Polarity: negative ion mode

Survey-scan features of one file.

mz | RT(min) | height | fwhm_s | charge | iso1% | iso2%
203.865 | 17.61 | 2.6e1 | 4 | - | - | -
349.222 | 17.61 | 2.1e1 | 5 | - | - | -
713.167 | 17.61 | 1.7e1 | 6 | - | - | -
886.692 | 17.62 | 1.4e1 | 4 | - | - | -
141.921 | 17.63 | 1.7e1 | 4 | - | - | -
917.689 | 17.63 | 1.5e1 | 5 | - | - | -
530.435 | 17.64 | 2.9e1 | 7 | - | - | -
466.331 | 17.64 | 2.4e1 | 5 | - | - | -
132.993 | 17.64 | 9.1e0 | 4 | - | - | -
573.170 | 17.64 | 9.1e0 | 5 | - | - | -
120.898 | 17.64 | 7.1e0 | 5 | - | - | -
714.178 | 17.65 | 1.1e1 | 3 | - | - | -
223.030 | 17.65 | 8.1e0 | 5 | - | - | -
572.420 | 17.66 | 3.1e1 | 3 | - | - | -
118.897 | 17.66 | 2.0e1 | 7 | - | - | -
102.931 | 17.66 | 1.8e1 | 3 | - | - | -
325.186 | 17.66 | 1.7e1 | 3 | - | - | -
222.843 | 17.66 | 1.2e1 | 4 | - | - | -
759.613 | 17.67 | 3.2e1 | 8 | - | - | -
150.887 | 17.67 | 2.0e1 | 7 | - | - | -
407.264 | 17.67 | 2.2e1 | 6 | - | - | -
730.550 | 17.68 | 2.3e1 | 4 | - | - | -
982.557 | 17.68 | 1.4e1 | 8 | - | - | -
788.462 | 17.70 | 7.6e0 | 4 | - | - | -
142.937 | 17.70 | 7.1e0 | 3 | - | - | -
807.614 | 17.71 | 3.1e1 | 5 | - | - | -
691.532 | 17.71 | 2.6e1 | 4 | - | - | -
136.861 | 17.71 | 1.3e1 | 4 | - | - | -
135.898 | 17.72 | 3.3e1 | 8 | - | - | -
925.223 | 17.72 | 2.5e1 | 6 | - | - | -
670.499 | 17.72 | 1.6e1 | 3 | - | - | -
713.169 | 17.73 | 1.8e1 | 4 | - | - | -
125.929 | 17.74 | 2.3e1 | 6 | - | - | -
466.338 | 17.74 | 1.9e1 | 4 | - | - | -
453.382 | 17.74 | 9.2e0 | 4 | - | - | -
701.511 | 17.74 | 9.1e0 | 5 | - | - | -
168.989 | 17.74 | 8.1e0 | 6 | - | - | -
645.530 | 17.75 | 1.2e1 | 4 | - | - | -
120.899 | 17.75 | 9.1e0 | 6 | - | - | -
641.388 | 17.75 | 8.3e0 | 4 | - | - | -
614.431 | 17.77 | 1.4e1 | 5 | - | - | -
714.191 | 17.77 | 1.3e1 | 4 | - | - | -
695.544 | 17.77 | 2.7e1 | 6 | - | - | -
150.892 | 17.77 | 1.0e1 | 6 | - | - | -
256.097 | 17.78 | 8.1e0 | 3 | - | - | -
807.612 | 17.80 | 2.8e1 | 3 | - | - | -
142.943 | 17.84 | 3.3e1 | 3 | - | - | -
209.833 | 17.85 | 3.5e1 | 3 | - | - | -
129.870 | 17.86 | 3.7e1 | 4 | - | - | -
190.833 | 17.87 | 3.5e1 | 4 | - | - | -
322.765 | 17.91 | 2.6e1 | 3 | - | - | -
181.838 | 17.91 | 2.2e1 | 4 | - | - | -
209.835 | 17.92 | 2.5e1 | 3 | - | - | -
159.859 | 17.92 | 2.4e1 | 4 | - | - | -
122.897 | 17.92 | 2.1e1 | 6 | - | - | -
107.907 | 17.92 | 1.4e1 | 8 | - | - | -
135.903 | 17.94 | 3.6e1 | 6 | - | - | -
364.788 | 17.94 | 3.2e1 | 3 | - | - | -
663.600 | 17.94 | 2.2e1 | 5 | - | - | -
747.554 | 17.94 | 1.9e1 | 4 | - | - | -
608.656 | 17.94 | 1.4e1 | 6 | - | - | -
165.844 | 17.94 | 1.3e1 | 4 | - | - | -
208.837 | 17.95 | 3.5e1 | 6 | - | - | -
182.900 | 17.95 | 3.3e1 | 5 | - | - | -
804.564 | 17.95 | 2.3e1 | 9 | - | - | -
821.523 | 17.95 | 1.7e1 | 4 | - | - | -
134.870 | 17.96 | 3.3e1 | 6 | - | - | -
652.641 | 17.96 | 2.5e1 | 6 | - | - | -
527.700 | 17.96 | 2.3e1 | 6 | - | - | -
741.557 | 17.96 | 1.8e1 | 4 | - | - | -
138.908 | 17.97 | 3.0e1 | 7 | - | - | -
421.794 | 17.97 | 2.4e1 | 5 | - | - | -
626.644 | 17.97 | 2.3e1 | 6 | - | - | -
101.943 | 17.97 | 1.4e1 | 6 | - | - | -
706.614 | 17.98 | 2.2e1 | 6 | - | - | -
714.635 | 17.98 | 1.8e1 | 4 | - | - | -
817.557 | 17.98 | 1.7e1 | 5 | - | - | -
103.921 | 17.99 | 3.2e1 | 12 | - | - | -
533.707 | 17.99 | 3.1e1 | 5 | - | - | -
435.719 | 17.99 | 2.7e1 | 4 | - | - | -
387.782 | 17.99 | 1.2e1 | 4 | - | - | -
496.699 | 17.99 | 3.0e1 | 4 | - | - | -
572.693 | 17.99 | 2.3e1 | 5 | - | - | -
687.636 | 18.00 | 3.1e1 | 3 | - | - | -
539.709 | 18.00 | 2.5e1 | 5 | - | - | -
493.730 | 18.00 | 2.4e1 | 4 | - | - | -
743.575 | 18.00 | 2.4e1 | 4 | - | - | -
456.767 | 18.00 | 1.2e1 | 4 | - | - | -
424.776 | 18.01 | 3.7e1 | 8 | - | - | -
537.701 | 18.01 | 3.3e1 | 2 | - | - | -
611.701 | 18.01 | 2.9e1 | 4 | - | - | -
650.633 | 18.01 | 2.4e1 | 8 | - | - | -
685.631 | 18.01 | 2.1e1 | 8 | - | - | -
801.526 | 18.01 | 1.1e1 | 3 | - | - | -
621.625 | 18.02 | 2.0e1 | 4 | - | - | -
363.787 | 18.02 | 1.7e1 | 3 | - | - | -
115.920 | 18.02 | 1.6e1 | 5 | - | - | -
215.867 | 18.03 | 1.9e1 | 8 | - | - | -
135.906 | 18.03 | 1.9e1 | 3 | - | - | -
188.930 | 18.03 | 1.6e1 | 5 | - | - | -
715.605 | 18.03 | 8.6e0 | 3 | - | - | -
335.791 | 18.04 | 2.1e1 | 6 | - | - | -
759.570 | 18.04 | 2.0e1 | 6 | - | - | -
308.859 | 18.04 | 1.3e1 | 5 | - | - | -
132.869 | 18.04 | 1.3e1 | 6 | - | - | -
1006.450 | 18.04 | 7.8e0 | 6 | - | - | -
129.880 | 18.05 | 2.7e1 | 6 | - | - | -
683.632 | 18.05 | 2.0e1 | 5 | - | - | -
755.573 | 18.05 | 1.8e1 | 2 | - | - | -
303.858 | 18.05 | 1.5e1 | 4 | - | - | -
745.570 | 18.05 | 1.2e1 | 6 | - | - | -
558.671 | 18.05 | 1.2e1 | 3 | - | - | -
105.937 | 18.05 | 1.1e1 | 5 | - | - | -
707.618 | 18.05 | 9.1e0 | 4 | - | - | -
290.796 | 18.05 | 2.2e1 | 6 | - | - | -
412.771 | 18.05 | 1.4e1 | 6 | - | - | -
436.749 | 18.05 | 1.4e1 | 4 | - | - | -
638.651 | 18.06 | 2.9e1 | 7 | - | - | -
697.590 | 18.06 | 1.7e1 | 5 | - | - | -
422.788 | 18.06 | 1.4e1 | 5 | - | - | -
693.631 | 18.06 | 1.2e1 | 3 | - | - | -
764.581 | 18.06 | 7.1e0 | 5 | - | - | -
100.953 | 18.07 | 1.6e1 | 3 | - | - | -
743.552 | 18.07 | 1.2e1 | 4 | - | - | -
727.583 | 18.09 | 8.1e0 | 4 | - | - | -
716.634 | 18.10 | 3.2e1 | 6 | - | - | -
613.682 | 18.10 | 2.4e1 | 5 | - | - | -
264.874 | 18.10 | 1.5e1 | 5 | - | - | -
703.614 | 18.10 | 1.5e1 | 4 | - | - | -
324.761 | 18.10 | 1.1e1 | 5 | - | - | -
387.790 | 18.10 | 8.1e0 | 4 | - | - | -
687.642 | 18.10 | 2.3e1 | 6 | - | - | -
611.674 | 18.10 | 1.8e1 | 3 | - | - | -
129.884 | 18.10 | 1.6e1 | 6 | - | - | -
216.871 | 18.10 | 1.4e1 | 6 | - | - | -
717.664 | 18.10 | 6.1e0 | 6 | - | - | -
379.784 | 18.11 | 3.4e1 | 5 | - | - | -
336.795 | 18.11 | 3.0e1 | 4 | - | - | -
552.718 | 18.11 | 9.1e0 | 5 | - | - | -
609.641 | 18.13 | 2.0e1 | 5 | - | - | -
101.940 | 18.13 | 1.5e1 | 10 | - | - | -
420.793 | 18.15 | 2.3e1 | 4 | - | - | -
537.725 | 18.15 | 1.9e1 | 2 | - | - | -
264.867 | 18.15 | 1.5e1 | 6 | - | - | -
365.794 | 18.15 | 1.0e1 | 7 | - | - | -
182.900 | 18.16 | 9.1e0 | 4 | - | - | -
469.778 | 18.16 | 2.7e1 | 8 | - | - | -
172.879 | 18.16 | 1.1e1 | 4 | - | - | -
451.790 | 18.16 | 1.0e1 | 6 | - | - | -
705.591 | 18.16 | 7.1e0 | 3 | - | - | -
541.725 | 18.17 | 2.5e1 | 4 | - | - | -
568.722 | 18.17 | 1.4e1 | 5 | - | - | -
708.615 | 18.17 | 7.1e0 | 6 | - | - | -
667.629 | 18.17 | 7.1e0 | 4 | - | - | -
347.797 | 18.18 | 1.5e1 | 3 | - | - | -
115.917 | 18.18 | 6.1e0 | 8 | - | - | -
698.568 | 18.18 | 4.5e0 | 4 | - | - | -
467.763 | 18.19 | 1.5e1 | 3 | - | - | -
457.749 | 18.19 | 1.2e1 | 3 | - | - | -
734.567 | 18.19 | 8.1e0 | 4 | - | - | -
352.855 | 18.20 | 3.1e1 | 6 | - | - | -
152.897 | 18.20 | 2.0e1 | 15 | - | - | -
492.718 | 18.20 | 1.2e1 | 5 | - | - | -
150.913 | 18.20 | 9.3e0 | 6 | - | - | -
674.626 | 18.20 | 8.8e0 | 4 | - | - | -
145.867 | 18.20 | 4.1e0 | 6 | - | - | -
183.021 | 18.21 | 1.5e1 | 4 | - | - | -
492.703 | 18.21 | 1.2e1 | 5 | - | - | -
533.737 | 18.21 | 9.1e0 | 5 | - | - | -
117.931 | 18.21 | 1.0e1 | 3 | - | - | -
305.864 | 18.22 | 1.1e1 | 3 | - | - | -
524.704 | 18.22 | 7.1e0 | 5 | - | - | -
488.731 | 18.23 | 6.1e0 | 5 | - | - | -
720.591 | 18.24 | 5.7e0 | 4 | - | - | -
250.908 | 18.24 | 3.0e0 | 4 | - | - | -
145.930 | 18.25 | 2.3e1 | 11 | - | - | -
336.793 | 18.25 | 1.3e1 | 4 | - | - | -
150.910 | 18.26 | 7.6e0 | 3 | - | - | -
269.820 | 18.26 | 7.1e0 | 4 | - | - | -
837.511 | 18.26 | 4.1e0 | 4 | - | - | -
484.797 | 18.26 | 4.1e0 | 4 | - | - | -
697.584 | 18.27 | 6.1e0 | 4 | - | - | -
183.015 | 18.27 | 1.4e1 | 7 | - | - | -
673.616 | 18.28 | 7.5e0 | 5 | - | - | -
186.874 | 18.28 | 7.1e0 | 4 | - | - | -
158.894 | 18.28 | 4.1e0 | 3 | - | - | -
174.881 | 18.29 | 2.5e1 | 6 | - | - | -
218.869 | 18.30 | 2.6e1 | 3 | - | - | -
470.775 | 18.30 | 8.1e0 | 3 | - | - | -
130.891 | 18.30 | 6.8e0 | 3 | - | - | -
409.780 | 18.30 | 6.1e0 | 4 | - | - | -
206.907 | 18.30 | 4.1e0 | 5 | - | - | -
364.787 | 18.31 | 1.2e1 | 5 | - | - | -
554.721 | 18.31 | 9.1e0 | 4 | - | - | -
105.934 | 18.31 | 5.8e0 | 5 | - | - | -
178.978 | 18.32 | 1.0e1 | 10 | - | - | -
335.799 | 18.32 | 9.1e0 | 9 | - | - | -
171.870 | 18.32 | 6.1e0 | 3 | - | - | -
352.852 | 18.33 | 2.0e1 | 5 | - | - | -
219.873 | 18.33 | 8.1e0 | 3 | - | - | -
117.942 | 18.33 | 6.4e0 | 6 | - | - | -
629.741 | 18.34 | 2.0e0 | 4 | - | - | -
206.975 | 18.36 | 1.4e1 | 7 | - | - | -
159.893 | 18.36 | 1.4e1 | 3 | - | - | -
136.908 | 18.36 | 1.1e1 | 3 | - | - | -
100.958 | 18.36 | 8.4e0 | 3 | - | - | -
180.903 | 18.36 | 8.1e0 | 2 | - | - | -
609.637 | 18.36 | 6.1e0 | 4 | - | - | -
103.920 | 18.37 | 1.5e1 | 6 | - | - | -
186.883 | 18.37 | 5.1e0 | 3 | - | - | -
537.740 | 18.38 | 9.1e0 | 6 | - | - | -
347.790 | 18.38 | 6.7e0 | 6 | - | - | -
574.702 | 18.38 | 5.1e0 | 2 | - | - | -
380.769 | 18.38 | 4.1e0 | 7 | - | - | -
130.951 | 18.38 | 2.0e0 | 4 | - | - | -
100.934 | 18.39 | 1.1e1 | 5 | - | - | -
117.931 | 18.39 | 1.0e1 | 3 | - | - | -
794.578 | 18.39 | 2.0e0 | 5 | - | - | -
453.790 | 18.40 | 1.6e1 | 5 | - | - | -
134.990 | 18.40 | 9.1e0 | 6 | - | - | -
418.804 | 18.40 | 3.0e0 | 3 | - | - | -
346.876 | 18.40 | 2.0e0 | 4 | - | - | -
264.871 | 18.41 | 7.7e0 | 5 | - | - | -
118.994 | 18.41 | 7.1e0 | 4 | - | - | -
173.874 | 18.42 | 3.4e1 | 3 | - | - | -
103.954 | 18.42 | 5.1e0 | 6 | - | - | -
558.689 | 18.43 | 6.1e0 | 4 | - | - | -
265.847 | 18.43 | 4.1e0 | 5 | - | - | -
306.821 | 18.43 | 4.1e0 | 5 | - | - | -
603.727 | 18.43 | 2.0e0 | 4 | - | - | -
116.922 | 18.44 | 9.9e0 | 2 | - | - | -
186.874 | 18.44 | 4.1e0 | 4 | - | - | -
578.713 | 18.44 | 4.1e0 | 7 | - | - | -
262.860 | 18.45 | 2.4e1 | 5 | - | - | -
152.896 | 18.46 | 1.9e1 | 10 | - | - | -
103.918 | 18.46 | 1.4e1 | 7 | - | - | -
570.710 | 18.46 | 1.2e1 | 8 | 1 | 33 | -
632.676 | 18.46 | 3.0e0 | 2 | - | - | -
453.783 | 18.47 | 1.2e1 | 6 | - | - | -
100.937 | 18.47 | 6.6e0 | 5 | - | - | -
506.716 | 18.47 | 4.1e0 | 5 | - | - | -
760.570 | 18.47 | 4.1e0 | 5 | - | - | -
117.934 | 18.48 | 4.1e0 | 6 | - | - | -
207.824 | 18.48 | 3.0e0 | 6 | - | - | -
691.601 | 18.48 | 3.0e0 | 4 | - | - | -
173.870 | 18.49 | 3.7e1 | 9 | - | - | -
156.894 | 18.49 | 1.1e1 | 13 | - | - | -
158.869 | 18.49 | 3.0e0 | 4 | - | - | -
130.887 | 18.49 | 7.1e0 | 5 | - | - | -
118.996 | 18.50 | 8.1e0 | 5 | - | - | -
470.787 | 18.50 | 6.1e0 | 4 | - | - | -
143.887 | 18.50 | 5.1e0 | 2 | - | - | -
129.939 | 18.51 | 5.1e0 | 3 | - | - | -
647.652 | 18.51 | 4.1e0 | 3 | - | - | -
289.798 | 18.51 | 4.1e0 | 4 | - | - | -
129.876 | 18.52 | 1.0e1 | 7 | - | - | -
424.772 | 18.52 | 9.2e0 | 5 | - | - | -
101.939 | 18.52 | 6.1e0 | 3 | - | - | -
396.732 | 18.52 | 3.0e0 | 4 | - | - | -
178.977 | 18.53 | 1.0e1 | 5 | - | - | -
180.899 | 18.53 | 7.1e0 | 6 | - | - | -
118.994 | 18.53 | 5.2e0 | 5 | - | - | -
129.885 | 18.53 | 5.0e0 | 6 | - | - | -
207.916 | 18.53 | 3.0e0 | 4 | - | - | -
190.926 | 18.54 | 3.8e1 | 18 | - | - | -
307.852 | 18.54 | 2.5e1 | 6 | - | - | -
116.929 | 18.54 | 1.5e1 | 10 | - | - | -
162.986 | 18.54 | 1.3e1 | 6 | - | - | -
114.945 | 18.54 | 5.1e0 | 3 | - | - | -
604.635 | 18.54 | 4.1e0 | 3 | - | - | -
329.796 | 18.54 | 2.0e0 | 3 | - | - | -
176.847 | 18.54 | 3.0e0 | 6 | - | - | -
206.965 | 18.55 | 1.3e1 | 5 | - | - | -
218.869 | 18.56 | 1.8e1 | 5 | - | - | -
134.988 | 18.56 | 1.4e1 | 4 | - | - | -
105.933 | 18.56 | 6.1e0 | 10 | - | - | -
173.873 | 18.57 | 3.1e1 | 7 | - | - | -
190.876 | 18.57 | 8.1e0 | 3 | - | - | -
276.854 | 18.57 | 3.0e0 | 9 | - | - | -
554.714 | 18.57 | 3.0e0 | 4 | - | - | -
629.671 | 18.57 | 2.0e0 | 4 | - | - | -
210.949 | 18.58 | 5.1e0 | 5 | - | - | -
475.799 | 18.58 | 2.0e0 | 6 | - | - | -
174.884 | 18.59 | 1.5e1 | 8 | - | - | -
144.900 | 18.59 | 5.1e0 | 4 | - | - | -
379.776 | 18.60 | 7.1e0 | 5 | - | - | -
352.850 | 18.60 | 1.6e1 | 6 | - | - | -
118.934 | 18.60 | 5.1e0 | 4 | - | - | -
465.776 | 18.60 | 3.0e0 | 5 | - | - | -
178.978 | 18.61 | 8.1e0 | 4 | - | - | -
396.742 | 18.61 | 3.0e0 | 3 | - | - | -
417.830 | 18.61 | 2.0e0 | 5 | - | - | -
350.840 | 18.62 | 7.1e0 | 9 | - | - | -
456.750 | 18.62 | 5.5e0 | 4 | - | - | -
262.861 | 18.63 | 1.8e1 | 7 | - | - | -
218.864 | 18.63 | 1.3e1 | 5 | - | - | -
364.802 | 18.63 | 8.1e0 | 4 | - | - | -
164.895 | 18.63 | 7.6e0 | 2 | - | - | -
377.804 | 18.63 | 6.1e0 | 6 | - | - | -
101.940 | 18.63 | 6.1e0 | 3 | - | - | -
100.934 | 18.63 | 4.1e0 | 5 | - | - | -
496.701 | 18.63 | 3.0e0 | 5 | - | - | -
105.934 | 18.64 | 6.1e0 | 5 | - | - | -
103.923 | 18.65 | 1.1e1 | 7 | - | - | -
117.927 | 18.65 | 6.0e0 | 5 | - | - | -
129.887 | 18.65 | 4.1e0 | 5 | - | - | -
150.922 | 18.66 | 8.1e0 | 3 | - | - | -
250.821 | 18.66 | 4.1e0 | 4 | - | - | -
175.875 | 18.66 | 3.0e0 | 3 | - | - | -
158.892 | 18.67 | 8.1e0 | 4 | - | - | -
165.900 | 18.68 | 2.0e0 | 5 | - | - | -
308.874 | 18.69 | 3.2e0 | 4 | - | - | -
144.880 | 18.69 | 3.0e0 | 3 | - | - | -
116.934 | 18.70 | 9.1e0 | 4 | - | - | -
419.801 | 18.70 | 3.0e0 | 5 | - | - | -
106.986 | 18.70 | 2.0e0 | 6 | - | - | -
118.994 | 18.71 | 9.1e0 | 3 | - | - | -
245.799 | 18.71 | 4.1e0 | 4 | - | - | -
234.906 | 18.71 | 3.0e0 | 5 | - | - | -
147.895 | 18.71 | 2.0e0 | 5 | - | - | -
145.931 | 18.71 | 1.2e1 | 5 | - | - | -
303.860 | 18.71 | 3.0e0 | 3 | - | - | -
115.921 | 18.72 | 4.1e0 | 4 | - | - | -
144.893 | 18.72 | 4.1e0 | 7 | - | - | -
173.874 | 18.73 | 2.4e1 | 4 | - | - | -
671.639 | 18.73 | 3.0e0 | 5 | - | - | -
217.859 | 18.74 | 1.8e1 | 4 | - | - | -
352.854 | 18.75 | 1.0e1 | 5 | - | - | -
178.977 | 18.76 | 1.3e1 | 7 | - | - | -
117.931 | 18.76 | 7.1e0 | 4 | - | - | -
183.016 | 18.76 | 1.7e1 | 6 | - | - | -
103.920 | 18.76 | 1.2e1 | 11 | - | - | -
129.947 | 18.76 | 3.0e0 | 3 | - | - | -
134.986 | 18.77 | 1.2e1 | 9 | - | - | -
218.862 | 18.77 | 1.1e1 | 4 | - | - | -
162.987 | 18.79 | 1.3e1 | 4 | - | - | -
483.766 | 18.79 | 2.0e0 | 4 | - | - | -
164.898 | 18.80 | 9.1e0 | 5 | - | - | -
248.935 | 18.80 | 2.0e0 | 3 | - | - | -
145.928 | 18.82 | 1.4e1 | 6 | - | - | -
160.893 | 18.83 | 1.0e1 | 7 | - | - | -
194.908 | 18.83 | 3.0e0 | 7 | - | - | -
162.979 | 18.84 | 1.9e1 | 4 | - | - | -
336.799 | 18.84 | 3.0e0 | 4 | - | - | -
304.797 | 18.84 | 2.0e0 | 3 | - | - | -
136.910 | 18.85 | 5.1e0 | 10 | - | - | -
207.923 | 18.85 | 4.1e0 | 7 | - | - | -
174.880 | 18.86 | 1.6e1 | 10 | - | - | -
116.924 | 18.86 | 1.6e1 | 5 | - | - | -
173.873 | 18.86 | 1.6e1 | 4 | - | - | -
178.981 | 18.86 | 1.1e1 | 4 | - | - | -
352.848 | 18.86 | 1.1e1 | 5 | - | - | -
342.829 | 18.86 | 2.0e0 | 5 | - | - | -
164.894 | 18.87 | 8.1e0 | 5 | - | - | -
105.933 | 18.87 | 4.8e0 | 3 | - | - | -
117.938 | 18.87 | 4.1e0 | 4 | - | - | -
218.866 | 18.87 | 1.1e1 | 3 | - | - | -
130.888 | 18.87 | 5.1e0 | 5 | - | - | -
183.016 | 18.88 | 1.7e1 | 3 | - | - | -
151.923 | 18.88 | 5.1e0 | 4 | - | - | -
648.697 | 18.88 | 4.1e0 | 4 | - | - | -
538.733 | 18.88 | 2.0e0 | 5 | - | - | -
307.857 | 18.89 | 1.1e1 | 3 | - | - | -
144.903 | 18.89 | 5.1e0 | 2 | - | - | -
130.948 | 18.89 | 3.0e0 | 4 | - | - | -
173.868 | 18.91 | 2.6e1 | 10 | - | - | -
145.928 | 18.91 | 8.9e0 | 3 | - | - | -
210.955 | 18.91 | 6.1e0 | 4 | - | - | -
158.892 | 18.91 | 6.1e0 | 3 | - | - | -
235.933 | 18.92 | 4.1e0 | 3 | - | - | -
170.865 | 18.92 | 3.0e0 | 5 | - | - | -
206.977 | 18.92 | 1.8e1 | 5 | - | - | -
180.897 | 18.92 | 6.1e0 | 4 | - | - | -
178.844 | 18.92 | 4.1e0 | 4 | - | - | -
420.800 | 18.93 | 6.1e0 | 3 | - | - | -
190.926 | 18.94 | 2.5e1 | 10 | - | - | -
152.899 | 18.94 | 9.9e0 | 5 | - | - | -
160.892 | 18.95 | 1.0e1 | 5 | - | - | -
471.802 | 18.95 | 2.0e0 | 7 | - | - | -
134.990 | 18.97 | 1.4e1 | 8 | - | - | -
174.876 | 18.97 | 1.3e1 | 4 | - | - | -
183.013 | 18.98 | 1.7e1 | 9 | - | - | -
129.879 | 18.98 | 5.1e0 | 6 | - | - | -
118.992 | 18.98 | 8.1e0 | 5 | - | - | -
571.714 | 18.99 | 3.0e0 | 4 | - | - | -
206.972 | 19.00 | 2.4e1 | 5 | - | - | -
218.868 | 19.00 | 1.7e1 | 7 | - | - | -
146.942 | 19.00 | 1.6e1 | 3 | - | - | -
307.854 | 19.00 | 1.1e1 | 5 | - | - | -
334.789 | 19.00 | 7.1e0 | 3 | - | - | -
229.018 | 19.00 | 5.1e0 | 6 | - | - | -
262.856 | 19.01 | 1.6e1 | 5 | - | - | -
138.013 | 19.02 | 4.1e0 | 4 | - | - | -
100.929 | 19.03 | 5.1e0 | 6 | - | - | -
116.929 | 19.03 | 1.4e1 | 11 | - | - | -
145.928 | 19.03 | 1.1e1 | 8 | - | - | -
164.897 | 19.03 | 1.1e1 | 3 | - | - | -
160.895 | 19.04 | 1.2e1 | 3 | - | - | -
174.954 | 19.04 | 6.1e0 | 3 | - | - | -
223.934 | 19.04 | 3.0e0 | 4 | - | - | -
